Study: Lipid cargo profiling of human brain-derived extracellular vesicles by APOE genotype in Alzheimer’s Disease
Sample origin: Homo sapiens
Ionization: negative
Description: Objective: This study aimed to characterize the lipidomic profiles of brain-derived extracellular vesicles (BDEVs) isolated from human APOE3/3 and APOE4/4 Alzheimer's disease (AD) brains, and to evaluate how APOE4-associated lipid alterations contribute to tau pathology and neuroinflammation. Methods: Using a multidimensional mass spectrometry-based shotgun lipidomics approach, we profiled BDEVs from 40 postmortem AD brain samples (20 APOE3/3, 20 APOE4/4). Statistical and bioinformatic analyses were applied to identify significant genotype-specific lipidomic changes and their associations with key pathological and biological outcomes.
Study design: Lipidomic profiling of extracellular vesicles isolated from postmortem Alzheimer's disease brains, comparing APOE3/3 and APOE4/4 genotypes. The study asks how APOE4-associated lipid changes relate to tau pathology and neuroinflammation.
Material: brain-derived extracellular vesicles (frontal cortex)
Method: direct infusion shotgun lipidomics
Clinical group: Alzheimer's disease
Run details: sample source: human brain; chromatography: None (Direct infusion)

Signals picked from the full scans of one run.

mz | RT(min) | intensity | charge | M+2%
822.529 | 3.51 | 9.6e4 | - | -
728.562 | 3.51 | 8.9e4 | 1 | -
762.506 | 3.51 | 7.9e4 | - | -
826.516 | 3.51 | 7.8e4 | - | -
792.555 | 3.51 | 7.7e4 | - | -
801.548 | 3.51 | 7.6e4 | - | -
833.554 | 3.51 | 7.4e4 | 1 | -
810.564 | 3.51 | 7.2e4 | - | -
701.532 | 3.51 | 7.2e4 | - | -
713.996 | 3.51 | 6.9e4 | - | -
636.352 | 3.51 | 5.6e4 | - | -
820.951 | 3.51 | 5.6e4 | - | -
850.647 | 3.51 | 5.4e4 | - | -
826.559 | 3.51 | 5.3e4 | 1 | -
877.628 | 3.51 | 5.2e4 | - | -
841.536 | 3.51 | 4.9e4 | - | -
838.524 | 3.51 | 4.8e4 | - | -
686.604 | 3.51 | 4.6e4 | - | -
873.679 | 3.51 | 4.5e4 | - | -
807.503 | 3.51 | 4.5e4 | - | -
976.871 | 3.51 | 4.4e4 | - | -
876.878 | 3.51 | 4.4e4 | - | -
769.503 | 3.51 | 4.3e4 | - | -
876.652 | 3.51 | 4.3e4 | - | -
821.517 | 3.51 | 4.2e4 | - | -
992.865 | 3.51 | 4.2e4 | - | -
911.565 | 3.51 | 4.0e4 | - | -
835.647 | 3.51 | 4.0e4 | - | -
781.572 | 3.51 | 4.0e4 | - | -
754.554 | 3.51 | 4.0e4 | - | -
781.520 | 3.51 | 3.9e4 | - | -
800.506 | 3.51 | 3.8e4 | - | -
865.576 | 3.51 | 3.8e4 | - | -
807.551 | 3.51 | 3.8e4 | - | -
697.610 | 3.51 | 3.7e4 | - | -
836.619 | 3.51 | 3.6e4 | - | -
851.563 | 3.51 | 3.5e4 | - | -
560.591 | 3.51 | 3.3e4 | - | -
886.509 | 3.51 | 3.0e4 | - | -
622.372 | 3.51 | 3.0e4 | - | -
857.540 | 3.51 | 3.0e4 | - | -
724.989 | 3.51 | 1.3e5 | - | -
778.517 | 3.51 | 7.9e4 | - | -
861.662 | 3.51 | 7.6e4 | - | -
659.539 | 3.51 | 5.9e4 | - | -
723.518 | 3.51 | 4.7e4 | - | -
744.519 | 3.51 | 4.6e4 | - | -
627.532 | 3.51 | 4.5e4 | - | -
808.511 | 3.51 | 4.1e4 | - | -
893.538 | 3.51 | 3.6e4 | - | -
805.521 | 3.51 | 3.3e4 | - | -
846.660 | 3.52 | 6.2e4 | - | -
649.401 | 3.52 | 4.2e4 | - | -
712.486 | 3.58 | 1.3e5 | - | -
659.947 | 3.58 | 1.0e5 | - | -
723.479 | 3.58 | 8.9e4 | - | -
775.936 | 3.58 | 7.7e4 | - | -
603.476 | 3.58 | 7.1e4 | - | -
709.944 | 3.58 | 5.9e4 | - | -
739.005 | 3.58 | 5.8e4 | - | -
871.951 | 3.58 | 4.7e4 | - | -
578.275 | 3.58 | 4.2e4 | - | -
866.519 | 3.58 | 4.1e4 | - | -
823.565 | 3.58 | 3.9e4 | - | -
670.960 | 3.58 | 3.6e4 | - | -
559.142 | 3.58 | 3.4e4 | - | -
650.403 | 3.58 | 3.4e4 | - | -
625.945 | 3.58 | 3.2e4 | - | -
984.827 | 3.58 | 3.2e4 | - | -
611.096 | 3.58 | 3.1e4 | - | -
587.318 | 3.58 | 2.9e4 | - | -
842.628 | 3.58 | 2.9e4 | - | -
661.547 | 3.58 | 3.2e4 | - | -
727.474 | 3.58 | 2.8e4 | - | -
752.537 | 3.58 | 2.6e4 | - | -
779.520 | 3.58 | 2.3e4 | - | -
910.465 | 3.59 | 4.2e4 | - | -
992.866 | 3.60 | 2.4e4 | - | -
758.954 | 3.60 | 2.2e4 | - | -
888.852 | 3.61 | 1.8e4 | - | -
908.945 | 3.62 | 2.9e4 | - | -
588.956 | 3.62 | 2.4e4 | - | -
584.952 | 3.64 | 2.6e4 | - | -
642.946 | 3.65 | 1.3e5 | - | -
785.553 | 3.65 | 1.2e5 | - | -
858.660 | 3.65 | 1.2e5 | - | -
592.949 | 3.65 | 1.2e5 | - | -
842.934 | 3.65 | 1.2e5 | - | -
801.548 | 3.65 | 1.2e5 | - | -
742.941 | 3.65 | 1.1e5 | - | -
747.498 | 3.65 | 1.1e5 | - | -
743.543 | 3.65 | 1.1e5 | - | -
738.504 | 3.65 | 1.1e5 | - | -
853.509 | 3.65 | 1.0e5 | 1 | -
846.640 | 3.65 | 1.0e5 | - | -
699.497 | 3.65 | 1.0e5 | - | -
768.958 | 3.65 | 1.0e5 | - | -
803.564 | 3.65 | 1.0e5 | - | -
780.534 | 3.65 | 9.6e4 | - | -
820.514 | 3.65 | 8.9e4 | - | -
920.924 | 3.65 | 8.6e4 | - | -
713.996 | 3.65 | 8.5e4 | - | -
759.519 | 3.65 | 8.3e4 | - | -
565.439 | 3.65 | 8.1e4 | - | -
576.955 | 3.65 | 7.9e4 | - | -
958.921 | 3.65 | 7.7e4 | - | -
782.531 | 3.65 | 7.6e4 | - | -
854.935 | 3.65 | 7.3e4 | - | -
604.516 | 3.65 | 7.2e4 | - | -
875.930 | 3.65 | 7.0e4 | - | -
654.948 | 3.65 | 7.0e4 | - | -
814.525 | 3.65 | 6.8e4 | - | -
918.665 | 3.65 | 6.7e4 | - | -
825.932 | 3.65 | 6.7e4 | - | -
754.942 | 3.65 | 6.7e4 | - | -
799.566 | 3.65 | 6.6e4 | - | -
830.519 | 3.65 | 6.5e4 | - | -
794.568 | 3.65 | 6.4e4 | - | -
653.302 | 3.65 | 6.0e4 | - | -
862.609 | 3.65 | 5.9e4 | - | -
720.940 | 3.65 | 5.7e4 | - | -
765.553 | 3.65 | 5.6e4 | - | -
858.624 | 3.65 | 5.5e4 | - | -
759.941 | 3.65 | 5.5e4 | - | -
918.949 | 3.65 | 5.3e4 | - | -
827.494 | 3.65 | 5.3e4 | - | -
934.539 | 3.65 | 5.3e4 | - | -
709.944 | 3.65 | 5.2e4 | - | -
649.903 | 3.65 | 5.1e4 | - | -
900.527 | 3.65 | 5.1e4 | - | -
787.569 | 3.65 | 5.0e4 | - | -
922.658 | 3.65 | 5.0e4 | - | -
927.938 | 3.65 | 5.0e4 | - | -
808.511 | 3.65 | 4.9e4 | - | -
802.960 | 3.65 | 4.9e4 | - | -
776.961 | 3.65 | 4.7e4 | - | -
909.874 | 3.65 | 4.6e4 | - | -
825.525 | 3.65 | 4.6e4 | - | -
820.933 | 3.65 | 4.6e4 | - | -
698.287 | 3.65 | 4.5e4 | - | -
724.529 | 3.65 | 4.5e4 | - | -
827.561 | 3.65 | 4.4e4 | - | -
763.570 | 3.65 | 4.3e4 | - | -
878.933 | 3.65 | 4.3e4 | - | -
554.954 | 3.65 | 4.1e4 | - | -
850.522 | 3.65 | 4.1e4 | - | -
644.960 | 3.65 | 4.1e4 | - | -
575.445 | 3.65 | 4.0e4 | - | -
601.461 | 3.65 | 3.9e4 | - | -
841.536 | 3.65 | 3.9e4 | - | -
736.487 | 3.65 | 3.8e4 | - | -
756.518 | 3.65 | 3.8e4 | - | -
581.434 | 3.66 | 2.8e4 | - | -
677.492 | 3.67 | 4.7e4 | - | -
954.928 | 3.67 | 4.1e4 | - | -
668.576 | 3.67 | 3.9e4 | - | -
874.839 | 3.67 | 2.9e4 | - | -
870.515 | 3.68 | 4.0e4 | - | -
856.499 | 3.68 | 3.8e4 | - | -
736.951 | 3.68 | 3.2e4 | - | -
928.930 | 3.68 | 3.1e4 | - | -
767.543 | 3.69 | 1.3e5 | - | -
764.523 | 3.69 | 1.1e5 | - | -
745.559 | 3.69 | 1.0e5 | - | -
780.569 | 3.69 | 8.5e4 | - | -
859.534 | 3.69 | 7.7e4 | - | -
917.541 | 3.69 | 7.5e4 | - | -
874.609 | 3.69 | 4.6e4 | - | -
850.636 | 3.69 | 4.4e4 | - | -
912.462 | 3.69 | 4.4e4 | - | -
873.679 | 3.69 | 4.0e4 | - | -
800.506 | 3.69 | 3.8e4 | - | -
559.142 | 3.69 | 3.7e4 | - | -
880.536 | 3.69 | 3.2e4 | - | -
779.520 | 3.69 | 2.9e4 | - | -
594.342 | 3.70 | 4.3e4 | - | -
714.502 | 3.73 | 3.4e4 | - | -
909.873 | 3.73 | 3.0e4 | - | -
792.554 | 3.74 | 5.8e4 | - | -
760.551 | 3.74 | 3.6e4 | - | -
826.881 | 3.74 | 3.4e4 | - | -
851.563 | 3.74 | 3.1e4 | - | -
622.372 | 3.74 | 3.0e4 | - | -
865.576 | 3.74 | 2.9e4 | - | -
699.479 | 3.74 | 2.9e4 | - | -
781.521 | 3.74 | 2.7e4 | - | -
799.565 | 3.74 | 2.6e4 | - | -
690.946 | 3.74 | 2.5e4 | - | -
845.611 | 3.74 | 2.4e4 | - | -
620.945 | 3.74 | 2.2e4 | - | -
811.568 | 3.75 | 2.9e4 | - | -
559.287 | 3.75 | 2.4e4 | - | -
580.363 | 3.75 | 2.0e4 | - | -
592.363 | 3.76 | 3.8e4 | - | -
888.852 | 3.76 | 3.4e4 | - | -
861.946 | 3.77 | 2.8e4 | - | -
617.947 | 3.77 | 1.7e4 | - | -
601.461 | 3.79 | 2.8e4 | - | -
876.877 | 3.79 | 3.6e4 | - | -
710.623 | 3.79 | 3.1e4 | - | -
